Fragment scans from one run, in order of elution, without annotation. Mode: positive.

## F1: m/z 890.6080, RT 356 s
Product m/z = 104.109 184.073 459.247 460.253 518.202 518.320 519.321 520.324
height = 252 67 634 166 37 999 272 66

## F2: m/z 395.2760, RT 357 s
Product m/z = 95.090 147.118 153.129 164.111 184.073 193.137 205.121 209.116 277.200 281.154 290.215 295.174 304.180 318.235 348.185 375.216 393.227 395.275
height = 49 21 27 25 101 30 21 22 24 22 29 23 23 22 25 24 218 999

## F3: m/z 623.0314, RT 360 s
Product m/z = 184.073 287.952 289.948 290.924 331.953 351.958 353.951 393.971 413.942 413.980 415.975 455.987 475.996 477.985 540.006 541.006 558.012 623.031
height = 202 60 87 56 93 104 59 280 74 124 118 233 187 449 996 129 337 999

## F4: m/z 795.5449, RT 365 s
Product m/z = 104.106 184.075 185.082 381.253 393.220 393.253 421.247 425.216 425.287 426.283 485.261 522.301 522.357 523.355 544.325 793.418 793.448 795.543
height = 33 161 15 21 17 28 23 17 148 28 51 15 32 19 36 17 20 999

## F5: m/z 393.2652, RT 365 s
Product m/z = 98.986 109.105 122.067 125.000 173.131 179.136 184.073 192.142 262.217 279.239 290.215 291.209 292.217 308.225 309.228 364.249 391.237 393.260
height = 59 49 53 149 80 53 999 51 52 72 780 67 70 321 51 70 108 803

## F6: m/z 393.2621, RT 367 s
Product m/z = 125.002 157.103 161.129 184.074 185.078 186.081 262.216 279.233 290.211 291.204 291.217 308.220 316.211 333.220 364.255 391.223 391.243 393.258
height = 131 34 34 999 33 62 84 64 516 59 73 190 36 32 104 66 61 687

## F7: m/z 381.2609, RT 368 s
Product m/z = 105.077 121.098 123.082 145.101 149.134 171.120 177.167 184.077 194.147 203.097 203.197 211.085 221.152 277.210 337.210 357.189 379.249 381.260
height = 37 26 26 28 28 36 39 54 32 23 25 25 26 25 38 25 135 999

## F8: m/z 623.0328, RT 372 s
Product m/z = 184.075 289.942 321.237 322.241 331.953 353.956 393.969 413.975 415.972 455.983 475.997 477.991 539.896 540.007 541.010 558.017 621.371 623.032
height = 276 84 112 102 123 87 172 219 174 203 342 505 78 955 181 429 93 999

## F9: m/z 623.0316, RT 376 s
Product m/z = 184.074 289.940 321.238 322.241 333.952 351.957 353.957 393.971 413.977 415.974 455.987 475.988 477.986 478.991 540.004 541.008 558.019 623.030
height = 679 97 227 104 76 77 80 265 113 148 194 176 390 84 999 115 300 978

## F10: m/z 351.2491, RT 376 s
Product m/z = 105.037 107.054 114.098 129.056 147.119 166.076 171.123 175.146 184.078 199.159 217.074 219.134 224.164 264.266 322.160 349.188 349.231 351.246
height = 39 40 42 35 41 36 39 38 34 38 38 48 34 47 35 41 220 999

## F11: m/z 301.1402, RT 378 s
Product m/z = 112.086 124.995 142.065 152.117 156.133 165.055 177.160 228.997 233.030 240.995 242.122 245.080 246.079 253.064 271.093 272.091 285.140 301.137
height = 39 40 39 42 41 37 46 37 49 66 37 167 59 69 55 72 37 999

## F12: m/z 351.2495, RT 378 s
Product m/z = 109.104 117.060 121.090 135.118 149.017 164.023 169.101 179.135 180.071 184.073 215.144 253.036 292.204 337.216 349.229 351.247
height = 31 27 26 35 50 26 24 24 25 36 28 26 31 29 97 999

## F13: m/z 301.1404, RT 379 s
Product m/z = 167.064 171.007 187.094 197.130 214.983 215.024 229.010 236.072 238.050 243.017 245.030 245.085 246.081 261.039 264.017 271.061 297.069 301.141
height = 22 24 17 25 25 85 90 23 21 27 31 192 60 25 21 38 33 999

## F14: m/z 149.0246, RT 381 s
Product m/z = 111.046 121.030 122.030 149.024
height = 96 962 97 999

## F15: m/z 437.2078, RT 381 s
Product m/z = 149.025 195.011 241.002 261.043 271.086 279.047 283.083 297.064 298.064 315.078 353.126 371.006 371.139 389.016 409.188 427.071 427.198 435.281
height = 171 181 276 111 264 107 109 999 114 381 577 105 106 115 315 207 101 114

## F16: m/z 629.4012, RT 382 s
Product m/z = 301.141 349.234 351.249 352.253 353.264 354.269
height = 40 34 999 214 224 30

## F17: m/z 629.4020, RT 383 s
Product m/z = 184.074 301.141 349.235 351.249 352.254 353.265
height = 33 65 48 999 222 177

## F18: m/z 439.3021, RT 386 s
Product m/z = 99.048 351.235 407.270 437.246 439.301
height = 10 5 8 6 999

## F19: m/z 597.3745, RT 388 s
Product m/z = 184.071 301.140 302.145 319.223 320.229 321.211 595.378 597.379
height = 82 588 73 999 211 39 139 53

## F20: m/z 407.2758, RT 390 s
Product m/z = 98.985 109.094 129.054 135.119 155.090 184.075 185.079 185.136 213.161 245.071 290.206 301.049 301.084 301.142 302.141 303.151 405.254 407.273
height = 12 13 78 13 13 57 19 19 18 17 12 14 16 244 35 15 56 999

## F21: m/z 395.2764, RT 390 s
Product m/z = 104.116 109.106 115.059 147.087 159.123 184.077 211.113 215.133 252.149 275.207 276.201 330.203 337.221 351.231 361.225 393.232 393.264 395.273
height = 48 92 47 44 58 145 54 48 46 97 70 49 45 68 51 101 181 999

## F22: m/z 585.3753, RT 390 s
Product m/z = 184.074 301.079 301.140 302.099 302.142 305.206 307.224 308.225 583.290 583.384
height = 66 58 999 35 206 62 626 103 46 81

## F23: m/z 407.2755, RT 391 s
Product m/z = 129.057 135.116 161.134 184.071 223.137 245.072 290.207 301.139 302.146 303.144 307.191 308.227 341.209 349.167 405.224 405.267 405.346 407.274
height = 32 10 12 45 12 11 18 186 47 11 24 9 13 11 20 51 10 999

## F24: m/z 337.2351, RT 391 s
Product m/z = 107.089 108.085 115.070 119.094 165.136 178.044 179.111 184.073 303.181 317.267 319.217 335.203 337.231
height = 54 36 40 34 35 35 71 53 70 34 44 35 999

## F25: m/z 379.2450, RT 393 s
Product m/z = 95.081 109.104 121.105 122.036 133.108 149.105 161.131 163.033 177.124 179.100 183.032 201.123 261.141 319.229 332.259 346.194 350.237 379.246
height = 45 63 61 52 47 42 44 48 74 44 47 43 47 42 53 48 49 999

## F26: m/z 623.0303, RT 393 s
Product m/z = 184.075 289.946 290.927 331.953 337.221 347.222 351.964 393.968 413.982 415.971 455.989 475.991 477.990 540.005 541.010 558.015 621.378 623.030
height = 290 74 60 109 80 122 109 198 115 172 182 221 430 999 152 271 115 797

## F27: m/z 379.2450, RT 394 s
Product m/z = 107.048 111.079 131.086 133.107 145.101 149.009 175.037 177.125 184.080 187.079 218.068 219.136 249.203 275.201 276.189 332.270 377.244 379.245
height = 31 33 35 38 41 31 36 33 71 32 33 35 31 54 34 49 58 999

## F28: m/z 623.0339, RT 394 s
Product m/z = 184.074 291.937 301.141 331.954 344.222 345.220 347.221 393.974 413.978 415.975 455.987 475.996 477.989 540.006 540.997 558.016 621.388 623.034
height = 242 74 76 104 323 129 89 237 178 141 245 229 384 999 126 302 98 945

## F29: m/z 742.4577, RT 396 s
Product m/z = 126.023 145.102 159.116 171.118 184.075 213.168 227.182 241.192 250.112 253.196 255.212 351.292 379.299 380.307 504.203 504.313 505.318 506.315
height = 70 83 87 43 211 64 66 62 102 103 58 53 361 107 46 999 360 134

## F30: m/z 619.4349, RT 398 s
Product m/z = 184.075 331.958 337.233 338.241 344.215 373.956 393.966 413.973 415.967 455.988 475.990 477.986 540.004 541.005 558.018 585.395 617.365 619.438
height = 13 13 23 13 8 6 21 16 12 16 14 32 101 7 39 13 9 999

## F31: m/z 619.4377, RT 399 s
Product m/z = 184.075 331.953 337.233 338.240 344.221 351.958 393.970 413.979 415.974 455.986 475.993 477.992 540.008 541.016 558.022 585.395 619.438
height = 9 6 10 8 5 8 11 8 9 14 14 22 62 6 20 10 999

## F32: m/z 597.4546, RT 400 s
Product m/z = 115.110 117.090 155.011 173.157 184.075 241.108 301.137 302.140 305.209 317.212 319.222 321.240 322.239 341.304 351.252 395.282 595.338 595.382
height = 88 133 94 324 368 103 844 146 95 94 127 999 178 122 92 106 229 675

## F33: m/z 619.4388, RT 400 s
Product m/z = 337.236 393.972 455.991 475.997 477.990 540.009 558.015 619.438
height = 5 7 8 6 16 33 9 999

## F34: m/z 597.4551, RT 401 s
Product m/z = 117.092 173.152 184.074 275.191 301.140 302.150 319.223 321.240 322.238 339.245 341.296 351.259 393.269 395.271 407.286 566.450 594.317 595.376
height = 69 165 223 56 812 102 82 999 183 63 62 146 60 100 87 113 60 509

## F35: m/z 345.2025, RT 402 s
Product m/z = 97.070 97.080 109.105 111.083 114.096 119.089 121.081 125.064 161.138 184.078 207.067 244.090 264.249 286.042 305.218 328.073 343.228 345.203
height = 57 68 54 58 52 72 74 57 49 126 52 50 47 47 71 47 74 999

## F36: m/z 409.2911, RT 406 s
Product m/z = 112.088 119.089 129.049 149.017 151.131 161.092 177.115 184.078 185.078 237.096 292.114 301.080 301.139 302.159 310.229 375.229 407.275 409.292
height = 20 16 42 15 15 18 16 67 23 20 14 16 173 18 14 16 71 999

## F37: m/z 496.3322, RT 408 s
Product m/z = 104.107 155.116 184.074 185.082 258.109 493.325 494.326 496.331
height = 118 31 999 41 35 83 52 184

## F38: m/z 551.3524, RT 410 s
Product m/z = 184.075 185.082 193.127 209.117 211.090 225.113 228.128 253.108 271.093 337.194 349.227 350.241 377.251 437.254 548.351 549.312 549.339 551.357
height = 435 60 53 47 65 410 56 44 63 54 274 83 46 47 48 124 178 999

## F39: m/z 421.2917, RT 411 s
Product m/z = 109.069 119.086 123.088 127.042 133.088 135.122 147.098 149.091 159.121 161.101 183.096 184.074 264.165 276.199 356.224 391.288 419.281 421.288
height = 91 69 50 58 60 81 53 50 70 62 57 158 67 57 57 67 131 999

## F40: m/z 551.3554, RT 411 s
Product m/z = 104.109 184.073 197.073 225.110 271.120 271.208 272.131 337.276 349.200 349.236 377.216 377.269 391.283 437.270 548.371 549.310 549.363 551.356
height = 74 300 84 312 198 71 96 76 103 274 91 93 81 105 112 348 210 999

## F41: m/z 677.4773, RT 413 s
Product m/z = 184.074 185.080 349.239 351.248 395.276 639.406 675.399 677.479
height = 104 8 5 15 6 12 11 999

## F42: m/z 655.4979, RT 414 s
Product m/z = 115.111 173.156 175.133 184.074 299.149 301.139 307.222 335.239 343.204 377.251 379.240 379.287 454.333 621.392 652.403 653.330 653.390 653.429
height = 178 508 134 999 376 212 220 132 113 251 113 244 330 154 280 201 340 564

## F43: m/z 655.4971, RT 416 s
Product m/z = 115.113 117.092 173.153 184.075 185.075 231.195 285.127 299.148 300.140 307.220 335.262 341.167 375.239 377.265 451.300 621.375 652.418 653.412
height = 139 223 390 999 94 85 116 294 70 217 113 112 99 114 111 106 73 350

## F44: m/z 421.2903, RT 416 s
Product m/z = 127.041 146.981 184.075 209.112 239.131 241.200 260.131 291.194 308.171 334.158 335.236 363.230 375.194 391.274 392.295 419.250 419.283 421.291
height = 62 40 120 45 32 33 31 37 37 31 32 34 33 64 83 32 94 999

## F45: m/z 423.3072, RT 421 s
Product m/z = 109.097 111.078 121.107 123.100 129.054 133.093 151.129 179.123 184.070 209.120 243.130 248.123 288.122 407.286 421.228 421.268 421.292 423.307
height = 63 44 37 35 42 41 36 37 71 51 38 35 37 53 107 105 113 999

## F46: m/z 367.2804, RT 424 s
Product m/z = 333.240 334.242 365.265 367.283
height = 67 37 999 193

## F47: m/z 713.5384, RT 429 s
Product m/z = 115.109 117.089 173.154 174.156 184.075 231.200 353.264 365.263 366.268 367.211 367.271 368.276 369.275 369.303 375.231 506.346 711.396 711.456
height = 138 126 365 69 309 59 98 999 631 57 505 283 60 70 52 53 63 93

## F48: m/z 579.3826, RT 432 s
Product m/z = 148.007 184.072 225.103 253.113 281.133 299.147 301.141 302.144 321.237 349.244 377.261 378.272 391.271 526.293 527.299 577.319 577.368 579.385
height = 85 80 100 35 81 217 578 115 56 39 116 36 43 56 31 57 132 999

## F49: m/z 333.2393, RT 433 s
Product m/z = 95.050 95.089 97.090 103.069 109.097 149.017 258.175 269.247 270.247 304.187 331.196 331.226 333.238
height = 37 109 31 36 60 55 40 623 169 65 32 69 999

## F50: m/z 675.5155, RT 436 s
Product m/z = 184.076 321.239 333.238 334.245 353.263 365.265 366.270 367.275 379.278 673.408
height = 150 37 367 70 39 999 213 42 34 31

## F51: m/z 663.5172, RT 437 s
Product m/z = 184.074 331.221 333.239 334.244 335.244 353.266 354.269 355.270 365.263 379.276 661.444
height = 57 30 746 148 34 999 185 36 67 43 48

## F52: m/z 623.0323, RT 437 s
Product m/z = 184.074 290.927 331.960 349.961 351.952 353.958 393.971 413.979 415.963 455.984 457.984 475.991 477.991 540.007 541.011 558.014 621.400 623.031
height = 103 70 119 61 62 68 206 140 124 175 64 226 384 999 117 312 113 842

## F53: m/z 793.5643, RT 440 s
Product m/z = 184.074 185.075 335.254 379.279 791.434 791.522 793.563
height = 170 16 8 8 9 15 999

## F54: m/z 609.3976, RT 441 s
Product m/z = 135.121 184.075 185.080 225.107 281.126 295.116 297.126 299.144 300.151 301.140 313.133 333.239 334.198 351.251 407.277 547.388 607.386 609.396
height = 18 149 18 21 29 16 21 54 20 35 17 137 17 87 37 19 59 999

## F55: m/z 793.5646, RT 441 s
Product m/z = 184.074 793.565
height = 41 999

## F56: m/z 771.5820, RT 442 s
Product m/z = 115.115 117.094 173.154 174.157 175.137 184.073 231.195 233.177 377.214 379.285 385.266 505.320 585.460 767.502 768.385 768.438 768.486 769.454
height = 312 354 999 157 76 512 78 116 74 125 72 66 67 70 65 88 85 126

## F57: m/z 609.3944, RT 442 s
Product m/z = 105.055 149.132 184.073 271.118 299.153 301.139 333.237 334.229 343.180 351.247 355.170 423.327 547.394 577.366 606.317 607.322 607.407 609.398
height = 27 26 179 25 76 29 212 31 26 86 49 27 42 25 25 36 102 999

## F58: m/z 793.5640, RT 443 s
Product m/z = 184.075 793.565
height = 17 999

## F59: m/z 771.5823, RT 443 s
Product m/z = 109.104 115.074 115.114 117.093 121.100 173.120 173.154 174.159 175.132 184.075 231.199 233.177 379.283 415.275 417.234 504.313 735.473 769.486
height = 58 64 223 180 49 114 999 85 56 728 63 51 273 48 52 66 48 86

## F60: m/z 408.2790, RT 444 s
Product m/z = 126.024 127.120 129.056 133.106 138.135 147.119 167.147 184.077 223.171 235.212 264.228 301.095 301.141 312.008 360.144 375.304 406.307 408.280
height = 146 154 159 281 131 163 155 518 135 150 161 271 436 172 163 133 267 999

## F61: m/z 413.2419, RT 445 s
Product m/z = 135.120 155.148 184.067 194.105 209.104 209.121 223.135 237.148 249.152 263.157 331.220 332.222 333.223 377.191 377.266 378.270 379.261 411.280
height = 49 94 53 33 35 35 54 70 62 207 89 48 32 101 999 230 32 38

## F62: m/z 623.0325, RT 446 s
Product m/z = 125.991 184.075 331.954 351.953 393.968 413.979 415.968 455.988 457.978 475.994 477.992 478.986 539.903 540.007 541.010 558.021 621.402 623.032
height = 70 581 215 100 317 202 103 171 93 257 441 73 67 999 195 315 174 974

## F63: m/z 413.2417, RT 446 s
Product m/z = 95.088 109.094 126.022 135.122 160.083 169.162 176.098 184.068 209.119 223.131 237.145 239.150 263.163 301.127 331.219 332.229 377.263 378.268
height = 65 52 36 35 34 33 32 53 111 88 246 34 249 34 74 53 999 261

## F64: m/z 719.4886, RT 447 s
Product m/z = 184.073 301.142 335.253 336.251 365.264 367.270 371.225 379.273 381.272 423.270 575.505 716.439 716.482 717.322 717.403 717.470 717.523 719.490
height = 88 8 21 10 24 9 11 45 12 11 21 9 11 9 14 33 22 999

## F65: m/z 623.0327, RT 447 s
Product m/z = 184.074 331.949 347.254 349.959 351.963 393.968 413.978 415.975 455.987 457.985 475.997 477.928 477.993 540.008 541.001 558.019 621.400 623.035
height = 999 102 56 54 120 183 114 124 151 57 238 60 337 775 89 254 155 616

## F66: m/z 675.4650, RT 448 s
Product m/z = 104.108 184.074 185.081 335.253 336.263 349.235 363.293 365.176 365.216 365.264 367.208 367.269 609.396 637.400 672.423 672.483 673.419 675.463
height = 8 105 8 46 9 8 11 7 8 31 12 14 9 8 15 8 45 999

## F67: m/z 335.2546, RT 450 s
Product m/z = 95.091 149.026 161.122 166.123 169.100 221.077 262.166 314.238 317.116 331.206 332.229 333.235 335.251
height = 61 59 85 50 47 47 60 51 49 83 50 96 999

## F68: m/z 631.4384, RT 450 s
Product m/z = 149.099 184.072 211.153 273.171 281.129 295.202 297.148 331.213 335.210 353.234 367.304 375.195 593.386 628.355 628.432 629.356 629.396 631.439
height = 11 13 9 8 7 7 7 20 18 17 7 10 7 7 11 12 36 999

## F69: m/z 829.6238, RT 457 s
Product m/z = 115.111 117.091 146.986 173.155 174.157 184.075 185.074 231.197 367.277 393.299 481.319 481.345 485.331 487.318 504.311 645.493 826.539 827.513
height = 76 75 59 316 44 999 57 49 108 131 56 56 69 64 45 56 41 67

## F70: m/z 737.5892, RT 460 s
Product m/z = 309.278 367.280 368.283 381.296 393.296 394.299 395.305
height = 228 647 151 32 999 236 38

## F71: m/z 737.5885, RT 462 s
Product m/z = 184.073 365.267 367.280 368.284 393.296 394.299 395.303 735.524
height = 47 38 656 149 999 252 46 41

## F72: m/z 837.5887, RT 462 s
Product m/z = 184.075 185.082 367.285 379.298 393.296 463.344 465.307 466.309 467.301 467.344 493.352 495.334 504.318 833.553 834.571 835.502 835.549 837.592
height = 180 17 12 11 36 12 14 12 19 12 22 24 28 12 24 16 25 999

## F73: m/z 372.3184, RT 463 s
Product m/z = 95.087 99.046 107.088 109.103 121.104 135.118 149.139 247.241 265.247 309.277 310.282
height = 61 36 32 54 112 87 42 88 45 999 295

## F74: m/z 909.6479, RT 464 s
Product m/z = 184.075 907.631 909.648
height = 7 20 999

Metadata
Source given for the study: animalia
MS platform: maXis
Preparation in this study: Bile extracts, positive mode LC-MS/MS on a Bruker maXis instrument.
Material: bile
Method: positive mode LC-MS/MS, maXis
Data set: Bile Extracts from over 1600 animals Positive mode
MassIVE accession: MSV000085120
